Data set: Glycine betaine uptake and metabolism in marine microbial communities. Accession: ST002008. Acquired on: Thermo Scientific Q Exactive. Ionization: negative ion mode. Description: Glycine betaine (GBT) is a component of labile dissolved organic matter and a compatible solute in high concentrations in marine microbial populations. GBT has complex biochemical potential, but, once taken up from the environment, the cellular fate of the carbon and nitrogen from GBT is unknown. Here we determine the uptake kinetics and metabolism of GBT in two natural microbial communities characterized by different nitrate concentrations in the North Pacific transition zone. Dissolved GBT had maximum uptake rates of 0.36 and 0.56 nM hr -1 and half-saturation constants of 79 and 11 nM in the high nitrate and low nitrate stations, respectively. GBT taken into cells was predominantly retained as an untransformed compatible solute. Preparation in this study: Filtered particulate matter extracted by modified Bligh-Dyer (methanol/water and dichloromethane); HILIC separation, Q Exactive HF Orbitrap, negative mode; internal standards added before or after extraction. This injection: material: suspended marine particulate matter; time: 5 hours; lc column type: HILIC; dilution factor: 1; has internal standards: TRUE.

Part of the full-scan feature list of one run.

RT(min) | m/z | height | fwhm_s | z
1.76 | 171.0667 | 1.1e6 | 7 | -
1.76 | 134.0349 | 9.2e5 | 6 | -
1.76 | 118.0399 | 9.1e5 | 7 | -
1.76 | 150.0663 | 8.9e5 | 15 | -
1.76 | 144.0556 | 5.9e5 | 6 | -
1.76 | 90.0085 | 5.6e5 | 8 | -
1.76 | 173.0824 | 4.7e5 | 9 | -
1.76 | 185.0824 | 3.4e5 | 7 | -
1.76 | 200.0935 | 3.3e5 | 7 | -
1.76 | 187.0618 | 3.0e5 | 9 | -
1.76 | 161.0458 | 2.7e5 | 13 | -
1.76 | 191.0932 | 2.2e5 | 5 | -
1.76 | 174.0665 | 1.8e5 | 13 | -
1.76 | 218.1043 | 1.4e5 | 7 | -
1.78 | 130.0399 | 1.2e6 | 6 | -
1.78 | 148.0506 | 1.2e6 | 6 | -
1.78 | 147.0666 | 1.1e6 | 5 | -
1.78 | 157.0510 | 1.1e6 | 5 | -
1.78 | 123.0552 | 1.0e6 | 9 | -
1.78 | 186.0778 | 1.0e6 | 6 | -
1.78 | 68.0129 | 1.0e6 | 5 | -
1.78 | 81.0445 | 9.0e5 | 12 | -
1.78 | 66.0085 | 8.7e5 | 10 | -
1.78 | 110.0347 | 8.5e5 | 5 | -
1.78 | 82.0285 | 8.4e5 | 10 | -
1.78 | 111.0551 | 8.3e5 | 6 | -
1.78 | 159.0667 | 8.1e5 | 10 | -
1.78 | 122.0347 | 7.4e5 | 6 | -
1.78 | 95.0239 | 7.3e5 | 7 | -
1.78 | 124.0505 | 7.2e5 | 7 | -
1.78 | 177.0773 | 7.2e5 | 9 | -
1.78 | 107.0238 | 6.6e5 | 5 | -
1.78 | 198.0778 | 6.4e5 | 6 | -
1.78 | 138.0661 | 6.0e5 | 5 | -
1.78 | 162.0663 | 6.0e5 | 9 | -
1.78 | 172.0620 | 5.8e5 | 8 | -
1.78 | 175.0617 | 5.8e5 | 15 | -
1.78 | 162.0775 | 5.7e5 | 7 | -
1.78 | 189.0774 | 5.5e5 | 6 | -
1.78 | 96.0555 | 5.3e5 | 9 | -
1.78 | 134.0713 | 5.2e5 | 7 | -
1.78 | 149.0458 | 5.0e5 | 10 | -
1.78 | 135.0665 | 4.9e5 | 6 | -
1.78 | 190.0727 | 4.7e5 | 6 | -
1.78 | 99.0187 | 4.6e5 | 7 | -
1.78 | 108.0191 | 4.5e5 | 12 | -
1.78 | 108.0554 | 4.4e5 | 10 | -
1.78 | 116.0242 | 4.0e5 | 7 | -
1.78 | 97.0395 | 3.9e5 | 7 | -
1.78 | 135.0552 | 3.8e5 | 6 | -
1.78 | 121.0395 | 3.7e5 | 5 | -
1.78 | 123.0664 | 3.7e5 | 5 | -
1.78 | 174.0777 | 3.7e5 | 7 | -
1.78 | 210.0780 | 3.7e5 | 7 | -
1.78 | 160.0619 | 3.6e5 | 5 | -
1.78 | 184.0621 | 3.6e5 | 7 | -
1.78 | 202.0729 | 3.5e5 | 16 | -
1.78 | 61.0174 | 3.5e5 | 4 | -
1.78 | 104.0242 | 3.5e5 | 5 | -
1.78 | 119.0603 | 3.3e5 | 10 | -
1.78 | 160.0507 | 3.2e5 | 7 | -
1.78 | 173.0460 | 3.2e5 | 7 | -
1.78 | 161.0824 | 3.1e5 | 6 | -
1.78 | 216.0885 | 3.0e5 | 8 | -
1.78 | 125.0345 | 2.8e5 | 7 | -
1.78 | 151.0614 | 2.6e5 | 7 | -
1.78 | 204.0886 | 2.6e5 | 13 | -
1.78 | 146.0349 | 2.5e5 | 5 | -
1.78 | 164.0820 | 2.4e5 | 7 | -
1.78 | 84.0190 | 2.4e5 | 12 | -
1.78 | 228.0888 | 2.4e5 | 14 | -
1.78 | 148.0618 | 2.2e5 | 7 | -
1.78 | 201.0776 | 2.2e5 | 4 | -
1.78 | 113.0344 | 2.1e5 | 7 | -
1.78 | 111.0187 | 2.0e5 | 20 | -
1.78 | 188.0570 | 1.9e5 | 12 | -
1.78 | 211.0732 | 1.9e5 | 7 | -
1.78 | 94.0285 | 1.8e5 | 18 | -
1.78 | 115.0290 | 1.7e5 | 13 | -
1.78 | 166.0614 | 1.7e5 | 5 | -
1.78 | 122.0712 | 1.7e5 | 13 | -
1.78 | 176.0820 | 1.6e5 | 11 | -
1.78 | 155.0353 | 1.6e5 | 6 | -
1.78 | 251.0958 | 1.6e5 | 6 | -
1.78 | 139.0502 | 1.5e5 | 9 | -
1.78 | 227.1045 | 1.3e5 | 4 | -
1.79 | 60.9474 | 5.1e5 | 79 | -
1.79 | 60.9786 | 2.7e5 | 42 | -
1.79 | 227.2013 | 1.9e5 | 31 | -
1.79 | 560.8757 | 1.8e5 | 23 | -
1.79 | 87.0187 | 1.5e5 | 19 | -
1.81 | 233.0825 | 1.6e5 | 4 | -
1.81 | 154.0862 | 1.3e5 | 6 | -
1.82 | 162.9814 | 1.1e6 | 6 | -
1.82 | 118.9913 | 4.3e5 | 6 | -
1.82 | 194.0888 | 1.9e5 | 6 | -
1.84 | 293.1758 | 6.3e5 | 9 | -
1.84 | 207.1054 | 3.8e5 | 8 | -
1.84 | 247.9314 | 3.1e5 | 7 | -
1.84 | 80.0105 | 1.5e5 | 40 | -
